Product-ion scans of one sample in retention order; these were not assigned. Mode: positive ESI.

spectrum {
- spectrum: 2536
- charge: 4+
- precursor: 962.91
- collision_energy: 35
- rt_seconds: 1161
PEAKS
895.29 (rel. 27)
916.60 (rel. 34)
919.40 (rel. 44)
921.94 (rel. 44)
922.87 (rel. 34)
926.49 (rel. 30)
927.24 (rel. 28)
943.50 (rel. 41)
947.31 (rel. 52)
948.01 (rel. 38)
1152.44 (rel. 38)
1157.46 (rel. 24)
1192.85 (rel. 34)
1194.72 (rel. 28)
1195.76 (rel. 34)
1203.55 (rel. 27)
1215.54 (rel. 38)
1222.19 (rel. 100)
1222.99 (rel. 36)
1229.41 (rel. 32)
1245.45 (rel. 32)
1246.42 (rel. 90)
}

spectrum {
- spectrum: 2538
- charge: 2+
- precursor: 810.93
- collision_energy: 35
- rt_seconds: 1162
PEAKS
665.96 (rel. 12)
666.59 (rel. 9)
680.16 (rel. 60)
681.08 (rel. 12)
722.66 (rel. 17)
727.84 (rel. 6)
736.65 (rel. 100)
737.67 (rel. 13)
788.14 (rel. 13)
788.99 (rel. 7)
793.52 (rel. 5)
794.27 (rel. 4)
1065.62 (rel. 9)
1066.60 (rel. 5)
1164.68 (rel. 18)
1165.63 (rel. 11)
1166.64 (rel. 5)
1221.64 (rel. 9)
1222.70 (rel. 7)
}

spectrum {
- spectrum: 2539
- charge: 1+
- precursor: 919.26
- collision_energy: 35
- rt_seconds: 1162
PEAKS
293.23 (rel. 5)
303.07 (rel. 95)
304.08 (rel. 14)
465.25 (rel. 25)
466.18 (rel. 4)
603.11 (rel. 5)
610.30 (rel. 9)
691.06 (rel. 8)
692.03 (rel. 4)
757.11 (rel. 100)
758.22 (rel. 22)
765.16 (rel. 5)
772.58 (rel. 5)
821.47 (rel. 4)
837.43 (rel. 14)
838.52 (rel. 6)
}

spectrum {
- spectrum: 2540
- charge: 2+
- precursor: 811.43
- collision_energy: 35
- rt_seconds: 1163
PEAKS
308.28 (rel. 5)
665.91 (rel. 13)
666.60 (rel. 13)
680.09 (rel. 89)
681.12 (rel. 22)
722.72 (rel. 26)
727.72 (rel. 10)
736.35 (rel. 100)
737.10 (rel. 89)
738.04 (rel. 11)
788.16 (rel. 27)
789.03 (rel. 6)
793.54 (rel. 8)
994.50 (rel. 7)
995.55 (rel. 6)
1065.57 (rel. 11)
1066.69 (rel. 7)
1164.61 (rel. 30)
1165.68 (rel. 18)
1166.64 (rel. 8)
1221.63 (rel. 12)
1222.64 (rel. 7)
}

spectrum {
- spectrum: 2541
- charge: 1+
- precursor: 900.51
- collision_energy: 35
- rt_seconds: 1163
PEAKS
882.53 (rel. 100)
883.53 (rel. 46)
}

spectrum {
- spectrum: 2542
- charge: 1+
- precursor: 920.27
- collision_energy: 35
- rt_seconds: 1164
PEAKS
293.15 (rel. 4)
303.22 (rel. 100)
304.18 (rel. 16)
465.15 (rel. 29)
466.10 (rel. 6)
691.29 (rel. 7)
756.33 (rel. 8)
757.15 (rel. 91)
758.15 (rel. 28)
759.16 (rel. 7)
837.39 (rel. 9)
}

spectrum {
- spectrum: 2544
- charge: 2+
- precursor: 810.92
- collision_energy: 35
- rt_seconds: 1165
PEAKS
666.15 (rel. 16)
680.08 (rel. 57)
680.99 (rel. 10)
722.62 (rel. 13)
728.59 (rel. 5)
736.62 (rel. 100)
737.55 (rel. 23)
788.15 (rel. 20)
789.39 (rel. 5)
793.34 (rel. 6)
994.38 (rel. 3)
1065.47 (rel. 8)
1066.52 (rel. 4)
1164.67 (rel. 22)
1165.59 (rel. 11)
1166.60 (rel. 4)
1221.65 (rel. 11)
1222.64 (rel. 3)
}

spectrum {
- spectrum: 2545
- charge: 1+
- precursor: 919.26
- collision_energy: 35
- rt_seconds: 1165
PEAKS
293.15 (rel. 4)
303.14 (rel. 100)
304.31 (rel. 11)
465.13 (rel. 34)
466.28 (rel. 4)
627.26 (rel. 4)
757.07 (rel. 86)
758.13 (rel. 17)
}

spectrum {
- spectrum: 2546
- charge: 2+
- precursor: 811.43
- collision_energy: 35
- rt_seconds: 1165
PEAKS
538.42 (rel. 4)
666.14 (rel. 16)
667.05 (rel. 4)
679.81 (rel. 31)
680.56 (rel. 32)
681.57 (rel. 4)
722.36 (rel. 8)
723.13 (rel. 10)
727.83 (rel. 6)
736.61 (rel. 100)
737.60 (rel. 21)
787.89 (rel. 8)
788.57 (rel. 13)
793.26 (rel. 7)
794.18 (rel. 3)
1065.48 (rel. 8)
1066.57 (rel. 5)
1164.55 (rel. 15)
1165.55 (rel. 11)
1166.61 (rel. 4)
1221.62 (rel. 8)
1222.63 (rel. 5)
}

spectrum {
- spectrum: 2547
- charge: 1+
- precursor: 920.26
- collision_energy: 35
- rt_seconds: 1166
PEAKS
303.14 (rel. 100)
304.18 (rel. 14)
465.15 (rel. 23)
466.24 (rel. 3)
757.14 (rel. 93)
758.18 (rel. 28)
837.65 (rel. 4)
}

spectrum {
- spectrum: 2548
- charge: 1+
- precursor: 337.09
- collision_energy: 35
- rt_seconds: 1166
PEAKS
163.02 (rel. 100)
}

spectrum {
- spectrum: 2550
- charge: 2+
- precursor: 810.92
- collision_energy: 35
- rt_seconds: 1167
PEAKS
456.26 (rel. 3)
665.85 (rel. 11)
666.53 (rel. 10)
680.12 (rel. 66)
681.04 (rel. 8)
722.65 (rel. 17)
723.43 (rel. 4)
736.63 (rel. 100)
737.61 (rel. 21)
788.20 (rel. 16)
792.62 (rel. 3)
793.66 (rel. 6)
994.44 (rel. 6)
1065.57 (rel. 8)
1066.66 (rel. 6)
1164.59 (rel. 18)
1165.60 (rel. 13)
1166.68 (rel. 4)
1221.58 (rel. 11)
1222.65 (rel. 6)
}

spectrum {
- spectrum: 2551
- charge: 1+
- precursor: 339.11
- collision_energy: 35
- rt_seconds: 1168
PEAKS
147.10 (rel. 100)
163.09 (rel. 7)
164.10 (rel. 7)
}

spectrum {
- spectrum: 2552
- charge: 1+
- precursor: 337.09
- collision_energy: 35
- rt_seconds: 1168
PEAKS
163.07 (rel. 100)
}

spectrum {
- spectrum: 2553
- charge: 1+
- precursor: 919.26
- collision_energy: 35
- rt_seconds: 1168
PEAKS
303.18 (rel. 100)
304.24 (rel. 15)
315.20 (rel. 3)
465.16 (rel. 28)
466.27 (rel. 3)
757.01 (rel. 66)
758.23 (rel. 26)
}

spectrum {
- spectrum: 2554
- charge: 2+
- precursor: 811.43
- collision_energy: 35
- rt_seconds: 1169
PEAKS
666.16 (rel. 30)
679.90 (rel. 48)
680.55 (rel. 58)
681.45 (rel. 6)
722.68 (rel. 21)
723.53 (rel. 6)
728.08 (rel. 7)
736.40 (rel. 93)
737.11 (rel. 100)
738.01 (rel. 12)
788.16 (rel. 36)
789.20 (rel. 7)
793.19 (rel. 11)
994.44 (rel. 7)
1065.55 (rel. 17)
1066.54 (rel. 8)
1164.56 (rel. 34)
1165.56 (rel. 14)
1166.66 (rel. 7)
1221.70 (rel. 12)
1222.72 (rel. 10)
1223.75 (rel. 6)
}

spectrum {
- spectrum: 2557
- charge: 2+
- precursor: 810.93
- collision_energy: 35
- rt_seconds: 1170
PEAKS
666.13 (rel. 26)
667.11 (rel. 6)
680.08 (rel. 88)
680.94 (rel. 15)
681.63 (rel. 6)
722.65 (rel. 23)
727.74 (rel. 6)
736.36 (rel. 91)
737.13 (rel. 100)
738.08 (rel. 7)
788.12 (rel. 23)
789.03 (rel. 7)
792.81 (rel. 5)
793.71 (rel. 10)
994.51 (rel. 8)
1065.56 (rel. 11)
1066.62 (rel. 7)
1164.65 (rel. 28)
1165.60 (rel. 16)
1166.61 (rel. 5)
1221.73 (rel. 16)
1222.69 (rel. 10)
}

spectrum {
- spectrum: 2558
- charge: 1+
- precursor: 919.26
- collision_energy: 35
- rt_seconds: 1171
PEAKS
293.18 (rel. 3)
303.17 (rel. 100)
304.27 (rel. 22)
465.00 (rel. 31)
466.05 (rel. 4)
611.16 (rel. 5)
612.37 (rel. 3)
757.12 (rel. 79)
758.16 (rel. 28)
903.71 (rel. 4)
}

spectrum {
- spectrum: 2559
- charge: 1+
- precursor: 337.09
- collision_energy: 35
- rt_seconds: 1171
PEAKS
163.10 (rel. 100)
}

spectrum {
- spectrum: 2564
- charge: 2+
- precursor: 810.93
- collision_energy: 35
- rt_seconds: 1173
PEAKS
308.28 (rel. 3)
666.17 (rel. 17)
667.14 (rel. 5)
680.13 (rel. 55)
681.05 (rel. 13)
722.69 (rel. 17)
723.77 (rel. 4)
727.75 (rel. 8)
736.66 (rel. 100)
737.56 (rel. 18)
788.20 (rel. 14)
789.24 (rel. 6)
793.60 (rel. 7)
994.45 (rel. 5)
1065.54 (rel. 5)
1066.54 (rel. 5)
1164.61 (rel. 18)
1165.60 (rel. 9)
1166.67 (rel. 3)
1221.62 (rel. 8)
1222.67 (rel. 5)
}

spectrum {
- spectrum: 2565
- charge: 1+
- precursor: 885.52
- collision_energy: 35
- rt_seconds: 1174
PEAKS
866.58 (rel. 100)
867.56 (rel. 56)
868.51 (rel. 15)
}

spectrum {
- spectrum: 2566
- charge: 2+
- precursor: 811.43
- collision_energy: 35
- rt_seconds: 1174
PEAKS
308.33 (rel. 4)
666.15 (rel. 18)
679.81 (rel. 27)
680.55 (rel. 42)
681.57 (rel. 5)
722.71 (rel. 14)
723.69 (rel. 4)
727.88 (rel. 6)
736.70 (rel. 100)
737.52 (rel. 9)
738.13 (rel. 6)
787.91 (rel. 8)
788.70 (rel. 8)
793.32 (rel. 7)
794.27 (rel. 3)
1065.51 (rel. 6)
1066.56 (rel. 4)
1164.55 (rel. 17)
1165.65 (rel. 15)
1166.62 (rel. 4)
1221.66 (rel. 9)
1222.63 (rel. 6)
}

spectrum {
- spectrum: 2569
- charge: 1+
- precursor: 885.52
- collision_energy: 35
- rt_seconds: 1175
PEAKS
866.61 (rel. 100)
867.53 (rel. 52)
868.52 (rel. 16)
}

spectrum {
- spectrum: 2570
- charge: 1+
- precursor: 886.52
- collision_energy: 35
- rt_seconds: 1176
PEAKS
866.52 (rel. 100)
867.50 (rel. 56)
868.55 (rel. 17)
869.57 (rel. 4)
}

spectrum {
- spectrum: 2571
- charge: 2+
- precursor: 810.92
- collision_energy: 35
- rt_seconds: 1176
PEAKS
308.29 (rel. 3)
666.13 (rel. 21)
679.89 (rel. 36)
680.59 (rel. 34)
722.71 (rel. 18)
723.55 (rel. 6)
727.85 (rel. 8)
728.57 (rel. 5)
736.61 (rel. 100)
737.56 (rel. 26)
788.16 (rel. 18)
793.18 (rel. 9)
793.93 (rel. 4)
994.51 (rel. 6)
1065.62 (rel. 7)
1066.51 (rel. 3)
1164.56 (rel. 20)
1165.61 (rel. 11)
1166.54 (rel. 3)
1221.59 (rel. 10)
1222.65 (rel. 6)
}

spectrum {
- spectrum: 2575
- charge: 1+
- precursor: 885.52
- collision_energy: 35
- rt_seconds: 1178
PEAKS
866.54 (rel. 100)
867.53 (rel. 48)
868.54 (rel. 13)
}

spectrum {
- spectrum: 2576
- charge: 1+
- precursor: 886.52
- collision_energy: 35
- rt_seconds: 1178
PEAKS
866.54 (rel. 100)
867.54 (rel. 55)
868.57 (rel. 14)
869.56 (rel. 3)
}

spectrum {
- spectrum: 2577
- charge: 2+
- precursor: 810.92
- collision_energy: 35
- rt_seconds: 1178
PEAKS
666.23 (rel. 16)
667.07 (rel. 5)
679.86 (rel. 38)
680.55 (rel. 38)
681.62 (rel. 4)
722.42 (rel. 12)
723.08 (rel. 7)
727.78 (rel. 6)
736.65 (rel. 100)
737.63 (rel. 15)
788.19 (rel. 18)
789.25 (rel. 5)
792.86 (rel. 3)
793.65 (rel. 9)
994.56 (rel. 4)
1065.49 (rel. 10)
1066.54 (rel. 5)
1164.57 (rel. 19)
1165.59 (rel. 9)
1166.67 (rel. 4)
1221.54 (rel. 10)
1222.62 (rel. 7)
}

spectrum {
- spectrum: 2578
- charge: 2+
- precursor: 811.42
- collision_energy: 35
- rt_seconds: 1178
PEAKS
666.19 (rel. 21)
680.16 (rel. 98)
681.17 (rel. 14)
722.68 (rel. 18)
723.73 (rel. 9)
727.52 (rel. 7)
728.37 (rel. 6)
736.37 (rel. 85)
737.13 (rel. 100)
738.09 (rel. 14)
788.20 (rel. 27)
789.09 (rel. 8)
793.01 (rel. 7)
793.71 (rel. 12)
794.55 (rel. 5)
994.45 (rel. 6)
1065.54 (rel. 13)
1164.55 (rel. 27)
1165.63 (rel. 19)
1166.65 (rel. 6)
1221.59 (rel. 12)
1222.61 (rel. 8)
}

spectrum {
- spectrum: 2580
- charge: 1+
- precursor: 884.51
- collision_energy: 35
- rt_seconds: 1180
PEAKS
866.50 (rel. 100)
867.55 (rel. 37)
}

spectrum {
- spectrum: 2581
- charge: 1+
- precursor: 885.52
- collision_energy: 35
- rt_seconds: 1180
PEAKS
866.55 (rel. 100)
867.51 (rel. 45)
868.58 (rel. 12)
}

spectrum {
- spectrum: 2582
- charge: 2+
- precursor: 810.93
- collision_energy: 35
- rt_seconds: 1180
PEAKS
666.14 (rel. 16)
667.05 (rel. 4)
680.06 (rel. 60)
680.96 (rel. 11)
722.57 (rel. 15)
723.49 (rel. 6)
727.64 (rel. 7)
736.60 (rel. 100)
737.67 (rel. 14)
788.20 (rel. 18)
789.05 (rel. 9)
793.10 (rel. 12)
794.02 (rel. 5)
994.44 (rel. 8)
1065.56 (rel. 7)
1066.58 (rel. 6)
1164.62 (rel. 22)
1165.61 (rel. 12)
1166.67 (rel. 4)
1221.62 (rel. 8)
1222.56 (rel. 8)
}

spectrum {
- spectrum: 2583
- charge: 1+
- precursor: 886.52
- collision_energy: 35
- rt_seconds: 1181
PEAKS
866.59 (rel. 100)
867.54 (rel. 65)
868.55 (rel. 19)
}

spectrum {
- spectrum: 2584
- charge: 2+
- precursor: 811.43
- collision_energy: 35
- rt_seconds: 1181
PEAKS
308.19 (rel. 3)
665.92 (rel. 13)
666.58 (rel. 7)
680.08 (rel. 58)
681.15 (rel. 13)
722.69 (rel. 14)
727.79 (rel. 6)
736.63 (rel. 100)
737.62 (rel. 18)
788.17 (rel. 13)
789.13 (rel. 5)
793.23 (rel. 6)
794.07 (rel. 4)
994.58 (rel. 4)
995.67 (rel. 3)
1065.61 (rel. 8)
1066.73 (rel. 4)
1164.52 (rel. 19)
1165.55 (rel. 11)
1166.64 (rel. 4)
1221.66 (rel. 7)
1222.74 (rel. 5)
}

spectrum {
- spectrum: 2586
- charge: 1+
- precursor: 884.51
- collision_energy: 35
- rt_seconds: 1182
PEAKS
866.53 (rel. 100)
867.50 (rel. 31)
}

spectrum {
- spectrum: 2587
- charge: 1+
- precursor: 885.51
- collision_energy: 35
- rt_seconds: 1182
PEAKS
866.58 (rel. 100)
867.58 (rel. 40)
868.53 (rel. 7)
}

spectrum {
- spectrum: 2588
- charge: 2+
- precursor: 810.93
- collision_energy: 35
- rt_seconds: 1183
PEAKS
665.92 (rel. 17)
666.62 (rel. 14)
680.12 (rel. 100)
681.07 (rel. 24)
722.68 (rel. 22)
723.66 (rel. 7)
727.69 (rel. 11)
728.52 (rel. 7)
736.35 (rel. 98)
737.13 (rel. 89)
788.11 (rel. 28)
789.19 (rel. 8)
793.02 (rel. 17)
794.18 (rel. 8)
994.61 (rel. 7)
1065.51 (rel. 15)
1066.50 (rel. 10)
1164.56 (rel. 36)
1165.54 (rel. 18)
1166.55 (rel. 7)
1221.69 (rel. 19)
1222.81 (rel. 8)
}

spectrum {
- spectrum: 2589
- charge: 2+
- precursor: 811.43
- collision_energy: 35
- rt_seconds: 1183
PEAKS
665.83 (rel. 8)
666.62 (rel. 10)
679.84 (rel. 35)
680.57 (rel. 28)
681.47 (rel. 4)
722.67 (rel. 16)
723.49 (rel. 4)
727.80 (rel. 6)
736.63 (rel. 100)
737.60 (rel. 23)
788.22 (rel. 16)
789.12 (rel. 4)
793.65 (rel. 8)
994.52 (rel. 6)
1065.57 (rel. 8)
1066.63 (rel. 6)
1164.65 (rel. 20)
1165.65 (rel. 10)
1166.72 (rel. 4)
1221.59 (rel. 9)
1222.73 (rel. 8)
}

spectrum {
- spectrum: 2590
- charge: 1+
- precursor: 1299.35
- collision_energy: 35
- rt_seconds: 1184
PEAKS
431.08 (rel. 3)
459.12 (rel. 3)
463.15 (rel. 3)
637.21 (rel. 4)
655.30 (rel. 12)
656.25 (rel. 4)
683.17 (rel. 100)
684.20 (rel. 13)
845.08 (rel. 15)
846.17 (rel. 5)
1137.10 (rel. 32)
1138.05 (rel. 12)
}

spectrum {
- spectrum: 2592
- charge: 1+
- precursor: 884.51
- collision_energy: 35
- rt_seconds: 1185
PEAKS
852.40 (rel. 4)
866.52 (rel. 100)
867.58 (rel. 35)
}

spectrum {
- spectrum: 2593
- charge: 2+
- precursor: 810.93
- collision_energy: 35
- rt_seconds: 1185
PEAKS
666.06 (rel. 18)
666.96 (rel. 3)
671.26 (rel. 3)
680.11 (rel. 64)
680.97 (rel. 9)
681.64 (rel. 5)
722.38 (rel. 7)
723.14 (rel. 9)
727.69 (rel. 4)
736.63 (rel. 100)
737.56 (rel. 19)
788.14 (rel. 13)
793.18 (rel. 6)
994.51 (rel. 6)
1065.61 (rel. 10)
1066.61 (rel. 5)
1164.54 (rel. 19)
1165.69 (rel. 10)
1166.67 (rel. 3)
1221.65 (rel. 9)
1222.71 (rel. 6)
1223.66 (rel. 3)
}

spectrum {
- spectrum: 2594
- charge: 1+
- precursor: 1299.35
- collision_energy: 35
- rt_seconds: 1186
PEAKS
387.21 (rel. 5)
431.31 (rel. 6)
655.21 (rel. 15)
683.17 (rel. 100)
684.29 (rel. 16)
845.03 (rel. 15)
1136.99 (rel. 32)
1138.05 (rel. 13)
}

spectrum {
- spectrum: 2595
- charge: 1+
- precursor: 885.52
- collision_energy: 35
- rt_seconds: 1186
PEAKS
852.36 (rel. 8)
866.50 (rel. 100)
867.52 (rel. 51)
868.65 (rel. 12)
}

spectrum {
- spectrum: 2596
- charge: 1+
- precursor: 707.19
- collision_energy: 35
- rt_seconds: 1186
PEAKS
323.21 (rel. 31)
341.19 (rel. 12)
469.16 (rel. 5)
497.22 (rel. 20)
514.97 (rel. 100)
516.10 (rel. 7)
}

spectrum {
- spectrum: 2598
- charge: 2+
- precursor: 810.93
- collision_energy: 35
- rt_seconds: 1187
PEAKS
665.89 (rel. 17)
666.63 (rel. 19)
671.28 (rel. 5)
680.15 (rel. 93)
681.15 (rel. 17)
722.72 (rel. 27)
723.67 (rel. 5)
736.38 (rel. 94)
737.09 (rel. 100)
738.15 (rel. 12)
788.18 (rel. 29)
788.99 (rel. 7)
792.70 (rel. 7)
793.76 (rel. 11)
994.48 (rel. 9)
1065.47 (rel. 16)
1066.56 (rel. 7)
1164.57 (rel. 30)
1165.57 (rel. 20)
1166.63 (rel. 9)
1221.66 (rel. 13)
1222.74 (rel. 10)
}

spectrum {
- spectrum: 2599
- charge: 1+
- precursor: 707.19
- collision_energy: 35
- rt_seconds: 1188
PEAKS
323.22 (rel. 29)
341.10 (rel. 12)
469.00 (rel. 4)
497.11 (rel. 24)
515.03 (rel. 100)
515.87 (rel. 6)
}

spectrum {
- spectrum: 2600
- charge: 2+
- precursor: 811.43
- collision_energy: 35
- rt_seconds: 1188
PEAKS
456.29 (rel. 3)
666.09 (rel. 17)
667.06 (rel. 4)
679.92 (rel. 37)
680.62 (rel. 31)
681.58 (rel. 3)
722.70 (rel. 16)
723.62 (rel. 3)
727.83 (rel. 6)
736.68 (rel. 100)
737.63 (rel. 23)
787.93 (rel. 12)
788.65 (rel. 12)
793.31 (rel. 7)
793.97 (rel. 7)
994.44 (rel. 3)
1065.45 (rel. 8)
1066.53 (rel. 5)
1164.54 (rel. 22)
1165.57 (rel. 13)
1221.67 (rel. 9)
1222.59 (rel. 5)
}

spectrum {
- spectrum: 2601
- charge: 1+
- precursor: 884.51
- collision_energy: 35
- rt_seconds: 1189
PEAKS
502.24 (rel. 4)
852.37 (rel. 20)
853.35 (rel. 12)
866.50 (rel. 100)
867.51 (rel. 38)
}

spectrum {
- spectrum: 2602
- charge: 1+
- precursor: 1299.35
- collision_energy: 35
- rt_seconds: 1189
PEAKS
431.27 (rel. 3)
463.08 (rel. 3)
637.21 (rel. 4)
655.16 (rel. 14)
683.13 (rel. 100)
684.25 (rel. 20)
845.04 (rel. 15)
1137.06 (rel. 30)
1138.00 (rel. 9)
}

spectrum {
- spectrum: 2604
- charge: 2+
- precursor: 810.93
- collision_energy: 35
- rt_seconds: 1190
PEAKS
666.13 (rel. 29)
667.06 (rel. 8)
671.59 (rel. 6)
680.12 (rel. 96)
681.18 (rel. 22)
722.63 (rel. 33)
723.58 (rel. 7)
728.06 (rel. 7)
736.34 (rel. 99)
737.10 (rel. 100)
788.14 (rel. 29)
789.26 (rel. 7)
793.25 (rel. 19)
794.33 (rel. 6)
994.49 (rel. 7)
1065.55 (rel. 13)
1066.65 (rel. 8)
1164.56 (rel. 31)
1165.58 (rel. 19)
1166.67 (rel. 7)
1221.61 (rel. 17)
1222.65 (rel. 11)
}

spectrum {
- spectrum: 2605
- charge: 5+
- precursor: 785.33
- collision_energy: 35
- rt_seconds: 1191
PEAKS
759.09 (rel. 12)
762.92 (rel. 10)
769.83 (rel. 10)
771.14 (rel. 11)
772.77 (rel. 10)
916.31 (rel. 11)
920.66 (rel. 10)
924.93 (rel. 23)
930.92 (rel. 20)
935.15 (rel. 18)
937.45 (rel. 17)
942.60 (rel. 10)
944.21 (rel. 20)
945.32 (rel. 18)
946.25 (rel. 16)
948.75 (rel. 50)
949.51 (rel. 20)
952.10 (rel. 18)
953.13 (rel. 100)
953.99 (rel. 14)
956.25 (rel. 13)
959.52 (rel. 22)
}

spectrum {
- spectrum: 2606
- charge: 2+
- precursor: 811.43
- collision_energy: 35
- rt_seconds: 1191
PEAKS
308.22 (rel. 4)
665.89 (rel. 15)
666.73 (rel. 10)
680.12 (rel. 62)
680.98 (rel. 12)
722.43 (rel. 9)
723.21 (rel. 12)
727.72 (rel. 9)
736.64 (rel. 100)
737.60 (rel. 25)
788.14 (rel. 22)
789.03 (rel. 5)
793.10 (rel. 5)
793.84 (rel. 8)
994.61 (rel. 5)
1065.52 (rel. 9)
1066.64 (rel. 7)
1164.62 (rel. 23)
1165.59 (rel. 13)
1166.62 (rel. 5)
1221.59 (rel. 10)
1222.63 (rel. 7)
}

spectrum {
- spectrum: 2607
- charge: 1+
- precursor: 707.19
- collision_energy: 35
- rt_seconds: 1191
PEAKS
323.19 (rel. 32)
341.25 (rel. 5)
468.94 (rel. 4)
497.20 (rel. 32)
515.04 (rel. 100)
516.08 (rel. 4)
626.70 (rel. 4)
}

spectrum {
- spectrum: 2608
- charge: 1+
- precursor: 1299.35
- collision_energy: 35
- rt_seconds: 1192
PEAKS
431.30 (rel. 7)
459.02 (rel. 3)
655.36 (rel. 12)
683.11 (rel. 100)
684.15 (rel. 14)
845.06 (rel. 19)
845.98 (rel. 5)
975.18 (rel. 4)
1137.14 (rel. 36)
1138.10 (rel. 9)
}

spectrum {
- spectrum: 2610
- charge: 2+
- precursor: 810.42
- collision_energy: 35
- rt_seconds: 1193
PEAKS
666.16 (rel. 31)
666.98 (rel. 10)
679.81 (rel. 49)
680.42 (rel. 53)
681.11 (rel. 20)
722.73 (rel. 28)
736.43 (rel. 94)
737.11 (rel. 100)
738.03 (rel. 12)
787.81 (rel. 13)
788.61 (rel. 15)
793.11 (rel. 10)
794.06 (rel. 6)
994.51 (rel. 9)
1065.50 (rel. 13)
1066.58 (rel. 8)
1164.63 (rel. 34)
1165.66 (rel. 21)
1166.65 (rel. 8)
1221.61 (rel. 15)
1222.69 (rel. 11)
1223.74 (rel. 6)
}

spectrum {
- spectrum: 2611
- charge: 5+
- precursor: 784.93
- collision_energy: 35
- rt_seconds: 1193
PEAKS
762.15 (rel. 12)
767.36 (rel. 20)
769.27 (rel. 24)
770.96 (rel. 18)
772.82 (rel. 17)
918.84 (rel. 13)
924.98 (rel. 19)
925.83 (rel. 15)
931.16 (rel. 27)
935.41 (rel. 31)
940.41 (rel. 12)
941.55 (rel. 18)
942.19 (rel. 11)
944.84 (rel. 27)
945.68 (rel. 30)
948.73 (rel. 69)
949.47 (rel. 31)
952.82 (rel. 100)
953.64 (rel. 68)
954.36 (rel. 16)
955.49 (rel. 17)
959.74 (rel. 52)
}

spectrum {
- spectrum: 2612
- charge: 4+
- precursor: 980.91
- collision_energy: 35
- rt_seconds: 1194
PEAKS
909.02 (rel. 37)
914.89 (rel. 35)
935.97 (rel. 36)
937.47 (rel. 37)
944.37 (rel. 57)
950.81 (rel. 32)
951.77 (rel. 81)
954.84 (rel. 40)
956.73 (rel. 35)
958.03 (rel. 56)
966.34 (rel. 49)
1177.51 (rel. 44)
1181.73 (rel. 34)
1213.52 (rel. 51)
1219.45 (rel. 100)
1221.06 (rel. 35)
1244.70 (rel. 31)
1252.50 (rel. 32)
1255.77 (rel. 35)
1268.21 (rel. 39)
1270.20 (rel. 52)
1271.18 (rel. 39)
}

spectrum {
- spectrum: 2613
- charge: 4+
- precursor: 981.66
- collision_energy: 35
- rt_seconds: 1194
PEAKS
931.67 (rel. 47)
941.23 (rel. 82)
944.99 (rel. 66)
947.14 (rel. 67)
948.21 (rel. 77)
951.51 (rel. 78)
954.33 (rel. 41)
959.26 (rel. 92)
961.83 (rel. 69)
965.82 (rel. 77)
1172.19 (rel. 39)
1177.30 (rel. 100)
1206.84 (rel. 42)
1208.29 (rel. 41)
1238.15 (rel. 39)
1241.33 (rel. 40)
1246.51 (rel. 43)
1252.95 (rel. 39)
1258.74 (rel. 48)
1264.81 (rel. 74)
1270.34 (rel. 95)
1271.06 (rel. 40)
}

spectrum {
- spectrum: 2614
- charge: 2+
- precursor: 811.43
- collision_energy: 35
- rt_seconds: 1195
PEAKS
308.29 (rel. 5)
538.28 (rel. 4)
666.17 (rel. 21)
679.84 (rel. 48)
680.60 (rel. 44)
722.64 (rel. 21)
723.65 (rel. 6)
727.74 (rel. 8)
736.41 (rel. 79)
737.11 (rel. 100)
738.13 (rel. 6)
788.08 (rel. 23)
789.02 (rel. 9)
793.13 (rel. 16)
994.52 (rel. 6)
1065.50 (rel. 13)
1066.54 (rel. 7)
1164.57 (rel. 26)
1165.55 (rel. 18)
1166.64 (rel. 8)
1221.63 (rel. 14)
1222.66 (rel. 5)
}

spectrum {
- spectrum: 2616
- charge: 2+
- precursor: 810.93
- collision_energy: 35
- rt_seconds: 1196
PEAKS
538.26 (rel. 4)
666.11 (rel. 17)
667.07 (rel. 4)
671.36 (rel. 3)
680.11 (rel. 68)
681.10 (rel. 10)
722.63 (rel. 14)
723.34 (rel. 5)
727.70 (rel. 8)
736.63 (rel. 100)
737.60 (rel. 16)
788.05 (rel. 18)
793.15 (rel. 7)
995.41 (rel. 5)
1065.50 (rel. 7)
1066.53 (rel. 6)
1164.59 (rel. 18)
1165.57 (rel. 8)
1221.67 (rel. 9)
1222.63 (rel. 6)
}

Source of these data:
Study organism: Solanum melongena
MS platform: LTQ-FT (Thermo Fisher Scientific)
This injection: cultivar: Senryounigou; tissue: fruit; organism: Solanum melongena
Data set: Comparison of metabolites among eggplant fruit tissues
